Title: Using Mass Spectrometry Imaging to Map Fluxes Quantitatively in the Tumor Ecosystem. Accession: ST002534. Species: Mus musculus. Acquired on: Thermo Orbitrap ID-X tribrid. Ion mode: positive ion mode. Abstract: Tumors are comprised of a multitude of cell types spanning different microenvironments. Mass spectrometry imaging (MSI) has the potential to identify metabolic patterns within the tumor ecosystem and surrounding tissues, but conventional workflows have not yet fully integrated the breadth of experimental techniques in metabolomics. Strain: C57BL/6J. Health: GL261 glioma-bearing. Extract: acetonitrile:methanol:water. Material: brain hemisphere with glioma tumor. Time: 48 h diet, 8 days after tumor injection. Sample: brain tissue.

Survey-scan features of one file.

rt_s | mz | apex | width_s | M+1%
276 | 95.024 | 2.6e4 | 8 | -
276 | 130.159 | 2.3e4 | 44 | -
276 | 133.061 | 2.1e4 | 10 | -
276 | 170.059 | 1.9e4 | 10 | -
276 | 254.080 | 1.7e4 | 11 | -
276 | 159.091 | 1.7e4 | 8 | -
276 | 90.055 | 1.6e4 | 11 | -
276 | 113.047 | 1.5e4 | 10 | -
276 | 188.128 | 1.2e4 | 8 | -
276 | 152.070 | 8.0e3 | 13 | -
276 | 199.180 | 7.8e3 | 23 | -
276 | 100.076 | 6.8e3 | 17 | -
276 | 178.086 | 5.2e3 | 8 | -
276 | 182.048 | 5.2e3 | 11 | -
276 | 116.037 | 5.0e3 | 34 | -
276 | 176.971 | 4.2e3 | 21 | -
276 | 108.068 | 4.1e3 | 8 | -
276 | 133.059 | 3.9e3 | 11 | -
276 | 198.123 | 3.8e3 | 28 | -
276 | 154.122 | 3.0e3 | 35 | -
277 | 144.081 | 7.4e4 | 8 | 6
277 | 144.980 | 3.6e4 | 15 | -
277 | 173.477 | 3.5e4 | 15 | -
277 | 213.123 | 2.9e4 | 43 | 11
277 | 244.087 | 2.2e4 | 13 | -
277 | 127.071 | 1.8e4 | 25 | -
277 | 430.157 | 1.8e4 | 13 | -
277 | 266.070 | 1.6e4 | 11 | -
277 | 275.160 | 1.5e4 | 9 | -
277 | 144.079 | 1.3e4 | 13 | -
277 | 512.174 | 1.3e4 | 13 | -
277 | 145.134 | 1.2e4 | 23 | -
277 | 93.045 | 9.9e3 | 32 | -
277 | 111.055 | 8.9e3 | 27 | -
277 | 282.049 | 8.7e3 | 13 | -
277 | 448.026 | 8.4e3 | 15 | -
277 | 143.073 | 8.3e3 | 9 | -
277 | 220.118 | 8.0e3 | 6 | -
277 | 103.075 | 7.7e3 | 21 | -
277 | 348.066 | 6.6e3 | 9 | -
277 | 135.066 | 5.4e3 | 13 | -
277 | 90.054 | 5.2e3 | 26 | -
277 | 112.057 | 4.8e3 | 9 | -
277 | 194.102 | 4.8e3 | 27 | -
277 | 473.178 | 4.7e3 | 15 | -
277 | 250.051 | 4.7e3 | 46 | -
277 | 80.037 | 4.1e3 | 42 | -
277 | 526.003 | 3.8e3 | 9 | -
277 | 195.087 | 3.5e3 | 21 | -
277 | 158.081 | 3.2e3 | 25 | -
277 | 192.138 | 3.1e3 | 19 | -
277 | 151.087 | 3.1e3 | 11 | -
277 | 426.187 | 3.0e3 | 11 | -
277 | 77.013 | 3.0e3 | 32 | -
277 | 360.362 | 2.9e3 | 27 | -
277 | 95.086 | 2.8e3 | 33 | -
279 | 95.024 | 4.3e4 | 8 | -
279 | 170.060 | 3.3e4 | 9 | 12
279 | 205.092 | 1.7e4 | 13 | -
279 | 94.040 | 1.6e4 | 13 | -
279 | 115.054 | 1.2e4 | 9 | -
279 | 158.154 | 1.1e4 | 33 | -
279 | 509.160 | 1.1e4 | 9 | -
279 | 130.065 | 1.0e4 | 13 | -
279 | 129.102 | 9.5e3 | 15 | -
279 | 106.053 | 9.4e3 | 27 | -
279 | 160.075 | 8.3e3 | 8 | -
279 | 142.065 | 7.5e3 | 8 | -
279 | 230.113 | 7.5e3 | 15 | -
279 | 205.091 | 5.9e3 | 21 | -
279 | 110.071 | 5.2e3 | 28 | -
279 | 477.163 | 4.9e3 | 11 | -
279 | 163.133 | 4.3e3 | 34 | -
279 | 109.076 | 4.0e3 | 44 | -
279 | 149.023 | 3.3e3 | 44 | -
279 | 236.149 | 3.1e3 | 19 | -
279 | 105.040 | 3.0e3 | 19 | -
281 | 245.161 | 7.4e4 | 11 | 11
281 | 159.092 | 4.0e4 | 9 | -
281 | 118.064 | 2.9e4 | 13 | -
281 | 132.081 | 2.8e4 | 13 | 8
281 | 146.058 | 2.7e4 | 11 | -
281 | 455.181 | 2.7e4 | 13 | 24
281 | 113.048 | 2.2e4 | 9 | -
281 | 114.091 | 1.4e4 | 17 | -
281 | 91.054 | 1.4e4 | 11 | -
281 | 117.057 | 1.2e4 | 11 | -
281 | 310.176 | 1.1e4 | 30 | -
281 | 409.187 | 9.6e3 | 8 | -
281 | 139.050 | 7.5e3 | 27 | -
281 | 448.182 | 7.2e3 | 8 | -
281 | 123.080 | 7.2e3 | 19 | -
281 | 88.076 | 7.0e3 | 8 | -
281 | 426.044 | 6.6e3 | 9 | -
281 | 189.068 | 6.4e3 | 11 | -
281 | 206.094 | 6.3e3 | 9 | -
281 | 416.185 | 5.7e3 | 11 | -
281 | 107.060 | 4.3e3 | 36 | -
281 | 222.149 | 4.3e3 | 44 | -
281 | 227.079 | 3.9e3 | 9 | -
281 | 166.107 | 3.3e3 | 25 | -
281 | 75.010 | 3.2e3 | 17 | -
281 | 152.107 | 2.8e3 | 28 | -
283 | 95.060 | 1.4e4 | 25 | -
283 | 90.091 | 1.2e4 | 17 | -
283 | 204.134 | 1.2e4 | 10 | -
283 | 203.085 | 1.1e4 | 8 | -
283 | 205.118 | 8.4e3 | 10 | -
283 | 395.142 | 7.4e3 | 8 | -
283 | 285.083 | 7.0e3 | 8 | -
283 | 111.055 | 6.7e3 | 13 | -
283 | 210.133 | 4.8e3 | 27 | -
283 | 820.266 | 4.6e3 | 11 | -
283 | 105.070 | 4.2e3 | 15 | -
283 | 193.143 | 4.0e3 | 59 | -
283 | 528.168 | 3.8e3 | 8 | -
283 | 188.091 | 3.4e3 | 29 | -
283 | 239.135 | 3.2e3 | 21 | -
283 | 182.081 | 3.0e3 | 13 | -
283 | 105.954 | 2.6e3 | 27 | -
283 | 783.572 | 2.6e3 | 19 | -
285 | 116.143 | 1.9e4 | 25 | -
285 | 262.128 | 1.4e4 | 19 | -
285 | 617.180 | 1.3e4 | 38 | 24
285 | 378.133 | 1.3e4 | 11 | -
285 | 86.060 | 1.2e4 | 17 | -
285 | 123.964 | 1.2e4 | 21 | -
285 | 83.060 | 9.9e3 | 21 | -
285 | 74.096 | 7.4e3 | 17 | -
285 | 322.186 | 7.0e3 | 11 | -
285 | 168.065 | 6.2e3 | 21 | -
285 | 307.065 | 4.5e3 | 8 | -
285 | 792.552 | 3.6e3 | 25 | -
285 | 423.183 | 3.6e3 | 23 | -
285 | 80.024 | 3.3e3 | 12 | -
285 | 400.244 | 3.3e3 | 23 | -
285 | 180.102 | 3.2e3 | 15 | -
285 | 474.894 | 3.0e3 | 17 | -
285 | 113.034 | 2.9e3 | 10 | -
285 | 161.092 | 2.9e3 | 10 | -
285 | 183.101 | 2.9e3 | 33 | -
287 | 114.066 | 5.7e4 | 42 | -
287 | 148.097 | 4.0e4 | 12 | -
287 | 457.112 | 2.5e4 | 12 | -
287 | 244.079 | 1.4e4 | 31 | -
287 | 116.070 | 1.3e4 | 17 | -
287 | 114.091 | 1.3e4 | 23 | -
287 | 72.080 | 1.1e4 | 27 | -
287 | 469.938 | 8.4e3 | 12 | -
287 | 189.087 | 8.2e3 | 13 | -
287 | 100.076 | 8.1e3 | 10 | -
287 | 365.128 | 7.3e3 | 11 | -
287 | 178.107 | 6.6e3 | 10 | -
287 | 123.100 | 5.5e3 | 19 | -
287 | 218.102 | 5.2e3 | 12 | -
287 | 274.128 | 4.8e3 | 15 | -
287 | 124.039 | 4.4e3 | 36 | -
287 | 146.027 | 4.2e3 | 25 | -
287 | 191.058 | 3.5e3 | 10 | -
287 | 273.108 | 3.3e3 | 8 | -
287 | 261.181 | 3.0e3 | 14 | -
287 | 124.087 | 2.7e3 | 19 | -
289 | 133.063 | 7.9e3 | 35 | -
289 | 148.096 | 5.3e3 | 29 | -
289 | 215.139 | 4.8e3 | 31 | -
289 | 129.066 | 4.7e3 | 52 | -
289 | 691.598 | 3.6e3 | 15 | -
289 | 479.093 | 2.7e3 | 8 | -
291 | 81.044 | 4.0e4 | 14 | 11
291 | 166.070 | 2.9e4 | 12 | -
291 | 257.074 | 1.5e4 | 12 | -
291 | 103.075 | 7.2e3 | 15 | -
291 | 80.045 | 5.9e3 | 25 | -
291 | 144.102 | 3.6e3 | 14 | -
291 | 234.073 | 3.3e3 | 14 | -
293 | 102.128 | 7.9e4 | 8 | -
293 | 80.049 | 3.3e4 | 8 | -
293 | 116.143 | 2.3e4 | 14 | -
293 | 171.110 | 1.9e4 | 8 | -
293 | 243.109 | 1.6e4 | 12 | -
293 | 290.160 | 1.4e4 | 21 | -
293 | 665.583 | 1.1e4 | 53 | 55
293 | 203.136 | 9.5e3 | 10 | -
293 | 83.060 | 8.5e3 | 27 | -
293 | 196.097 | 8.2e3 | 14 | -
293 | 103.955 | 7.1e3 | 8 | -
293 | 70.065 | 6.5e3 | 10 | -
293 | 352.172 | 6.4e3 | 8 | -
293 | 258.110 | 6.1e3 | 19 | -
293 | 366.133 | 6.0e3 | 8 | -
293 | 551.980 | 5.6e3 | 8 | -
293 | 226.180 | 5.3e3 | 12 | -
293 | 90.021 | 5.2e3 | 33 | -
293 | 379.171 | 5.2e3 | 12 | -
293 | 246.079 | 5.0e3 | 15 | -
293 | 188.054 | 4.9e3 | 10 | -
293 | 103.050 | 4.7e3 | 12 | -
293 | 87.044 | 4.6e3 | 19 | -
293 | 116.036 | 4.4e3 | 14 | -
293 | 155.081 | 4.3e3 | 10 | -
